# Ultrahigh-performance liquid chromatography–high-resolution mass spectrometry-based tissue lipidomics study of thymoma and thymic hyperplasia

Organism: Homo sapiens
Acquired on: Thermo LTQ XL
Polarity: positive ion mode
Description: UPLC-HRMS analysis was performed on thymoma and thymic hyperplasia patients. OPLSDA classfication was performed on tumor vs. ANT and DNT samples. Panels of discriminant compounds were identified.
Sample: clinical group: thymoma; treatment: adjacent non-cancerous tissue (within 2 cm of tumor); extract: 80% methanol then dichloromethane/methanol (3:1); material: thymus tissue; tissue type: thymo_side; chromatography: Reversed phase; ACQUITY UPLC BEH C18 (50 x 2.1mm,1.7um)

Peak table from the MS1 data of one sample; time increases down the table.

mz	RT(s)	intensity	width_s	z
138.906	30	2.1e4	5	-
146.117	30	1.9e4	6	-
218.139	30	1.8e4	6	-
525.286	30	1.5e4	5	-
160.133	30	1.2e4	4	-
246.186	30	9.8e3	6	-
608.383	30	9.6e3	5	-
413.265	30	7.7e3	7	-
216.923	31	6.3e4	5	-
126.022	31	6.2e4	6	-
239.149	31	5.5e4	5	-
121.974	31	5.4e4	5	-
148.935	31	5.2e4	4	-
137.071	31	4.9e4	6	-
154.059	31	4.7e4	4	-
184.094	31	3.6e4	4	-
280.092	31	3.6e4	5	-
173.079	31	3.4e4	4	-
172.094	31	3.2e4	4	-
297.194	31	3.1e4	4	-
205.097	31	2.7e4	9	-
152.022	31	2.1e4	4	-
194.115	31	1.6e4	4	-
284.219	31	1.6e4	5	-
497.241	31	1.4e4	4	-
143.048	31	1.4e4	6	-
294.939	31	1.4e4	4	-
208.131	31	1.2e4	5	-
169.986	31	9.5e3	5	-
212.118	31	9.1e3	5	-
203.150	31	9.0e3	5	-
152.101	31	7.6e3	5	-
147.076	32	7.8e4	5	-
123.055	32	7.4e4	22	-
195.123	32	5.9e4	6	-
120.065	32	5.0e4	8	-
497.233	32	4.9e4	5	-
135.003	32	4.5e4	6	-
174.938	32	2.9e4	5	-
176.066	32	2.3e4	5	-
541.260	32	2.0e4	6	-
232.897	32	1.9e4	4	-
212.149	32	1.9e4	7	-
283.175	32	1.8e4	7	-
429.567	32	1.6e4	5	-
139.050	32	1.4e4	5	-
432.287	32	1.4e4	15	-
236.162	32	1.3e4	4	-
312.250	32	1.2e4	4	-
154.072	32	1.1e4	6	-
148.004	32	1.1e4	6	-
210.050	32	8.7e3	4	-
150.933	32	8.0e3	4	-
241.633	32	7.9e3	4	-
152.056	32	7.3e3	5	-
172.133	33	3.6e4	5	-
106.049	33	2.9e4	6	-
250.178	33	2.8e4	4	-
233.079	33	2.3e4	5	-
242.926	33	1.4e4	4	-
273.168	33	1.4e4	4	-
453.215	33	1.4e4	7	-
244.191	33	1.2e4	13	-
966.520	33	1.1e4	5	-
618.574	33	9.9e3	5	-
812.324	34	3.5e4	4	-
105.042	34	3.0e4	8	-
823.363	34	2.7e4	8	1
306.264	34	2.6e4	7	-
266.152	34	2.6e4	4	-
393.296	34	1.9e4	7	-
186.149	34	1.8e4	5	-
214.180	34	1.6e4	5	-
257.223	34	1.2e4	4	-
388.261	34	1.0e4	5	-
773.492	35	5.4e4	6	1
198.113	35	4.8e4	5	-
461.280	35	2.5e4	11	-
432.209	35	2.2e4	12	-
113.293	35	9.4e3	5	-
682.427	36	6.1e4	6	1
318.291	36	5.1e4	4	-
789.465	36	4.7e4	5	1
388.183	36	3.8e4	7	-
715.532	36	3.0e4	5	1
318.319	36	2.7e4	6	-
356.256	36	2.4e4	6	-
274.221	36	2.4e4	8	-
190.126	36	2.3e4	7	-
216.160	36	2.2e4	8	-
273.494	36	2.2e4	5	-
428.333	36	2.2e4	5	-
334.295	36	2.1e4	11	-
870.371	36	2.1e4	6	-
505.410	36	2.0e4	5	-
260.259	36	1.8e4	8	-
391.352	36	1.3e4	6	-
177.127	36	1.1e4	11	-
135.079	36	7.8e3	5	-
190.912	36	7.5e3	9	-
406.352	37	6.5e4	8	1
449.347	37	5.5e4	7	-
768.537	37	5.4e4	5	1
274.254	37	4.4e4	4	-
274.232	37	3.6e4	5	-
846.456	37	3.3e4	8	-
754.497	37	2.7e4	5	-
274.338	37	2.6e4	6	-
286.144	37	2.6e4	7	-
175.119	37	2.4e4	24	-
429.558	37	2.1e4	7	-
828.418	37	2.1e4	6	1
192.138	37	2.0e4	10	-
1024.775	37	1.7e4	5	-
818.423	37	1.7e4	6	-
660.456	37	1.6e4	7	-
241.628	37	1.2e4	5	-
422.309	37	7.8e3	11	-
283.742	37	6.8e4	12	-
851.395	37	6.0e4	7	1
376.258	37	5.7e4	9	1
198.114	37	5.7e4	7	-
444.096	37	4.8e4	7	-
754.484	37	4.2e4	6	1
477.378	37	4.0e4	10	-
199.981	37	3.8e4	8	-
446.093	37	3.7e4	6	-
148.060	37	3.6e4	12	-
483.247	37	3.3e4	10	-
693.550	37	3.2e4	6	-
488.299	37	3.0e4	8	-
818.408	37	2.7e4	6	1
851.412	37	2.4e4	9	1
770.458	37	2.4e4	4	-
799.916	37	2.3e4	11	-
108.061	37	2.0e4	8	-
733.518	37	1.7e4	5	-
449.354	37	1.7e4	8	-
966.501	37	1.6e4	5	-
439.199	37	1.5e4	7	-
616.420	37	1.4e4	6	-
450.378	37	1.4e4	5	-
671.506	37	1.3e4	4	-
314.269	37	1.3e4	9	-
651.541	37	1.2e4	4	-
812.442	37	1.2e4	4	-
266.285	37	1.1e4	10	-
275.285	38	6.5e4	10	-
660.445	38	5.6e4	5	-
732.502	38	4.2e4	6	-
741.978	38	1.8e4	7	2
438.204	38	1.6e4	9	-
338.334	38	1.5e4	11	-
474.284	38	1.4e4	9	-
792.446	38	1.2e4	4	-
256.257	38	1.2e4	10	-
198.195	38	1.1e4	9	-
446.252	38	1.1e4	6	-
376.251	38	8.3e3	9	-
218.139	38	7.2e3	22	-
432.225	39	7.2e4	9	1
318.293	39	6.9e4	7	1
318.311	39	6.3e4	4	-
275.271	39	6.1e4	6	-
244.264	39	3.9e4	7	-
605.498	39	3.7e4	5	1
160.181	39	1.9e4	9	-
264.163	39	1.5e4	4	-
618.562	39	1.4e4	5	-
807.517	39	1.2e4	8	-
275.305	39	1.2e4	4	-
432.193	39	1.1e4	8	-
283.839	39	8.3e3	8	-
274.291	40	8.3e4	7	1
312.160	40	7.9e4	7	1
274.255	40	6.2e4	5	1
274.246	40	5.5e4	5	-
199.982	40	3.4e4	7	-
555.524	40	2.3e4	5	-
785.504	40	2.1e4	4	-
186.222	40	1.9e4	7	-
763.490	40	1.5e4	7	2
318.322	40	1.4e4	4	-
275.266	40	1.4e4	6	3
829.528	40	1.4e4	6	-
345.203	40	1.3e4	5	-
199.133	40	1.3e4	8	-
432.199	40	1.2e4	5	-
526.290	40	9.9e3	16	-
184.073	40	9.6e3	18	-
478.385	40	8.0e3	5	-
274.296	41	5.1e4	12	-
256.264	41	4.6e4	6	-
397.269	41	3.8e4	6	1
213.149	41	3.5e4	7	-
274.308	41	3.0e4	9	-
719.463	41	2.2e4	7	2
327.227	41	2.1e4	7	-
741.485	41	2.0e4	6	-
697.450	41	1.6e4	5	-
